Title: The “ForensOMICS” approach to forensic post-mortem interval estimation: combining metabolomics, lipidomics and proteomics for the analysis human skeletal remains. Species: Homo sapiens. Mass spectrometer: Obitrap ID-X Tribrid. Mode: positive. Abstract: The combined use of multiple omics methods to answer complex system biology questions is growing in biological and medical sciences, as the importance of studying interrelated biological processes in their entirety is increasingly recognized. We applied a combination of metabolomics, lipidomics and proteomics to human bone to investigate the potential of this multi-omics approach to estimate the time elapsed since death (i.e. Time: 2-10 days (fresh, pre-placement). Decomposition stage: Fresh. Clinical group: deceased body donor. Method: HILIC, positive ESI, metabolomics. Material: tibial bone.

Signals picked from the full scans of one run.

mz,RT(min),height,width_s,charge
726.5221,11.10,5.5e4,4,-
259.1869,11.20,1.4e5,6,-
130.1586,11.21,3.0e5,7,-
689.9915,11.21,6.9e4,3,-
356.9087,11.22,5.4e4,71,-
288.9210,11.23,1.8e5,114,-
130.1586,11.30,3.3e5,14,-
173.4599,11.30,5.3e4,6,-
621.3911,11.42,5.3e4,7,-
130.1586,11.59,2.7e5,5,-
563.0667,11.59,5.1e4,6,-
220.9339,11.64,1.2e5,112,-
202.2272,11.79,3.2e5,6,1
174.1344,11.92,1.8e5,5,1
130.1586,11.98,3.0e5,20,-
139.9875,12.00,2.4e5,2,-
186.9805,12.00,1.4e5,2,-
140.9953,12.00,1.4e5,2,-
161.9692,12.00,1.3e5,2,-
143.9964,12.00,1.2e5,48,-
143.9586,12.00,1.1e5,2,-
306.8916,12.00,1.0e5,2,-
521.7710,12.00,7.8e4,3,-
141.9830,12.00,7.7e4,2,-
301.8876,12.00,6.5e4,4,-
280.8670,12.00,5.7e4,5,-
142.9908,12.00,5.3e4,5,-
152.9467,12.05,5.3e4,106,-
130.1590,12.11,2.1e5,3,-
125.9859,12.12,3.5e5,56,-
130.1586,12.21,2.8e5,7,-
350.8918,12.28,5.0e4,81,-
164.9200,12.49,8.1e4,23,-
130.1586,12.51,2.4e5,3,-
287.8600,12.52,7.5e4,15,-
494.8107,12.55,8.8e4,6,-
471.7946,12.55,7.6e4,5,-
142.9381,12.58,1.4e5,25,-
386.8290,12.61,7.8e4,11,-
130.1586,12.62,2.1e5,13,-
381.8737,12.62,1.7e5,7,-
366.9092,12.62,9.7e4,9,-
292.9412,12.62,6.6e4,13,-
283.9058,12.62,6.5e4,10,-
252.9764,12.62,5.7e4,6,-
248.0210,12.62,5.6e4,5,-
496.8669,12.62,5.4e4,5,-
371.8645,12.63,6.9e4,16,-
501.8223,12.64,6.4e4,7,-
494.8105,12.68,9.3e4,4,-
471.7945,12.68,5.3e4,4,-
262.8870,12.72,1.2e5,23,-
118.0859,12.76,3.1e5,140,-
297.8965,12.76,6.1e4,19,-
164.9200,12.78,7.8e4,15,-
287.8601,12.79,5.0e4,16,-
494.8106,12.91,5.6e4,4,-
128.0188,12.96,3.3e5,12,1
202.9965,12.96,1.0e5,11,-
152.0355,12.96,5.0e4,13,-
153.0323,12.98,6.7e4,13,-
110.0083,13.00,2.4e5,13,-
184.9850,13.04,1.1e5,12,-
494.8107,13.10,5.1e4,9,-
303.8828,13.11,8.4e4,6,-
130.1586,13.18,2.4e5,17,-
128.0188,13.29,1.1e5,20,-
494.8106,13.43,5.1e4,3,-
288.9209,13.51,8.4e4,28,-
294.8775,13.51,5.3e4,21,-
226.8903,13.55,5.2e4,28,-
356.8481,13.61,5.3e4,14,-
386.8634,13.69,6.4e4,22,-
307.9050,13.71,7.0e4,27,-
385.9016,13.71,1.4e5,18,-
162.0069,13.71,6.4e4,38,-
412.8623,13.72,1.8e5,20,-
102.9699,13.72,1.1e5,32,-
344.8748,13.73,2.4e5,17,-
604.7895,13.73,9.4e4,12,1
448.8332,13.73,7.1e4,18,-
672.7769,13.73,5.9e4,12,-
362.8853,13.74,2.2e5,19,-
273.9538,13.74,1.1e5,21,-
542.8192,13.77,1.1e5,19,-
112.9780,13.77,6.2e4,26,-
474.8322,13.78,2.5e5,14,-
129.9787,13.78,8.3e4,23,-
516.8199,13.78,5.4e4,20,-
250.9379,13.79,9.1e4,20,-
480.8492,13.79,7.0e4,27,-
300.9146,13.81,6.1e4,26,-
461.8021,13.81,5.5e4,23,-
144.9916,13.82,7.2e4,22,-
557.4113,13.94,6.1e4,4,-
704.0065,13.97,6.0e4,5,-
494.8104,14.00,5.5e4,4,-
275.8867,14.05,5.4e4,37,-
303.8828,14.14,7.5e4,9,-
494.8106,14.42,1.0e5,2,-
